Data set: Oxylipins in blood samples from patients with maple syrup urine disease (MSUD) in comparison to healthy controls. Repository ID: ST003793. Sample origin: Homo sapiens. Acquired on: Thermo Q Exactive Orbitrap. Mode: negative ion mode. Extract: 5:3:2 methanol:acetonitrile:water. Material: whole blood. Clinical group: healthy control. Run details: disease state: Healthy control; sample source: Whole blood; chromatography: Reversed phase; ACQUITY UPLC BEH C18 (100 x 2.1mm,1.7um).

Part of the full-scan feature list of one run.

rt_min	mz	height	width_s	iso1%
0.64	373.003	3.1e6	4	10
0.64	430.962	1.6e6	4	-
0.64	446.936	1.2e6	4	-
0.64	504.895	8.4e5	4	-
0.64	643.113	7.6e5	3	-
0.64	627.139	7.3e5	3	-
0.64	665.095	7.2e5	3	-
0.64	404.969	7.1e5	4	-
0.64	170.832	6.7e5	4	-
0.64	488.921	6.6e5	4	-
0.64	414.988	6.3e5	4	-
0.64	354.922	5.1e5	4	-
0.64	408.980	4.0e6	4	11
0.64	424.955	2.9e6	4	10
0.64	357.029	2.0e6	4	12
0.64	386.998	2.0e6	4	-
0.64	393.006	1.8e6	4	14
0.64	201.038	1.8e6	5	-
0.64	402.972	1.7e6	4	-
0.64	388.978	1.7e6	4	-
0.64	482.913	1.7e6	4	-
0.64	466.939	1.3e6	4	-
0.64	131.081	8.3e5	9	-
0.64	388.996	7.8e5	4	-
0.64	371.024	7.5e5	4	-
0.64	369.022	7.4e5	4	-
0.64	304.833	7.1e5	6	-
0.64	498.888	7.0e5	4	-
0.64	506.891	6.5e5	4	-
0.64	500.885	6.4e5	4	-
0.64	164.956	6.0e5	5	-
0.64	578.827	6.0e5	4	-
0.64	638.783	5.5e5	4	-
0.64	622.809	5.4e5	5	-
0.64	527.971	5.1e5	3	-
0.65	104.952	1.9e6	6	-
0.65	484.910	1.5e6	4	18
0.65	468.936	9.5e5	4	-
0.65	302.836	8.5e5	6	-
0.65	542.869	8.3e5	4	-
